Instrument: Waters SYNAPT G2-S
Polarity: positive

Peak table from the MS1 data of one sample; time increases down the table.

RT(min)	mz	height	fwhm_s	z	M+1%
17.58	124.087	1.2e3	216	-	-
17.58	608.385	7.4e2	105	-	-
17.58	225.196	5.9e2	82	-	-
17.58	476.307	5.8e2	85	-	-
17.58	176.105	5.7e2	37	-	-
17.58	779.138	5.7e2	52	-	-
17.58	577.516	5.4e2	74	-	-
17.58	788.615	5.1e2	42	-	-
17.58	286.988	3.9e2	53	-	-
17.58	149.096	3.7e2	74	-	-
17.64	125.071	1.2e3	260	-	-
17.64	284.025	8.7e2	134	-	-
17.64	195.122	7.9e2	159	-	-
17.64	512.417	7.5e2	101	-	-
17.70	556.441	8.5e2	97	-	-
17.70	228.102	5.3e2	159	-	-
17.70	211.181	4.5e2	102	-	-
17.70	584.475	4.1e2	53	-	-
17.70	313.320	4.0e2	97	-	-
17.70	264.196	3.6e2	69	-	-
17.70	283.261	3.4e2	49	-	-
17.70	207.121	2.9e2	42	-	-
17.70	402.409	2.5e2	32	-	-
17.78	237.196	1.4e3	249	-	-
17.78	261.196	6.1e2	247	-	-
17.78	457.269	6.0e2	199	-	-
17.78	259.282	5.8e2	146	-	-
17.78	787.607	5.3e2	179	-	-
17.78	836.739	5.1e2	28	-	-
17.78	644.491	4.9e2	126	-	-
17.78	834.736	4.2e2	20	-	-
17.78	254.974	3.3e2	32	-	-
17.78	117.091	3.2e2	32	-	-
17.84	327.201	1.4e3	186	-	-
17.84	782.723	6.5e2	102	-	-
17.84	212.165	5.7e2	159	-	-
17.84	603.528	5.7e2	20	-	-
17.84	235.181	4.6e2	106	-	-
17.84	236.165	4.6e2	119	-	-
17.84	191.001	4.4e2	134	-	-
17.84	325.209	4.1e2	40	-	-
17.84	239.177	3.7e2	32	-	-
17.84	578.522	3.7e2	37	-	-
17.84	651.140	3.5e2	85	-	-
17.84	324.199	2.5e2	25	-	-
17.92	283.174	1.1e3	212	-	-
17.92	539.162	1.1e3	117	1	31
17.92	170.136	1.0e3	90	-	-
17.92	823.756	6.9e2	147	-	-
17.92	224.060	6.8e2	195	-	-
17.92	520.137	5.0e2	175	-	-
17.98	725.222	1.0e3	28	-	-
17.98	199.180	9.0e2	166	-	-
17.98	836.767	8.0e2	102	1	52
17.98	166.159	8.0e2	224	-	-
17.98	825.769	4.8e2	32	-	-
17.98	270.315	4.0e2	44	-	-
17.98	521.136	3.6e2	89	-	-
17.98	833.743	3.3e2	17	-	-
17.98	372.101	2.9e2	28	-	-
18.06	710.203	1.3e3	155	1	62
18.06	690.193	9.0e2	49	-	-
18.06	750.527	8.8e2	28	-	-
18.06	838.227	7.9e2	125	-	-
18.06	794.714	6.9e2	119	-	-
18.06	804.251	6.5e2	80	-	-
18.06	178.122	6.1e2	175	-	-
18.06	505.105	5.7e2	121	-	-
18.06	227.200	5.5e2	137	-	-
18.06	672.525	4.5e2	85	-	-
18.06	253.143	4.2e2	45	-	-
18.06	549.484	4.0e2	74	-	-
18.06	787.594	3.9e2	89	-	-
18.06	181.158	3.8e2	62	-	-
18.06	570.455	3.7e2	73	-	-
18.06	828.516	3.6e2	40	-	-
18.06	753.640	2.9e2	37	-	-
18.11	320.292	7.4e2	20	-	-
18.11	328.209	6.1e2	130	-	-
18.11	388.253	5.4e2	60	-	-
18.11	268.995	4.5e2	20	-	-
18.11	220.169	4.0e2	150	-	-
18.11	806.720	3.6e2	60	-	-
18.11	669.205	2.8e2	20	-	-
18.17	209.165	1.3e3	40	-	-
18.17	551.502	6.8e2	187	-	-
18.17	238.180	6.1e2	252	-	-
18.17	105.035	5.3e2	28	-	-
18.17	402.356	3.7e2	45	-	-
18.25	416.032	8.5e2	40	-	-
18.25	239.148	8.0e2	94	-	-
18.25	764.222	7.4e2	33	-	-
18.25	820.729	5.7e2	35	-	-
18.25	253.192	4.3e2	37	-	-
18.25	311.203	4.1e2	199	-	-
18.25	829.672	4.1e2	57	-	-
18.25	834.760	4.0e2	122	-	-
18.25	147.066	3.8e2	65	-	-
18.25	546.397	3.7e2	97	-	-
18.25	248.059	3.4e2	40	-	-
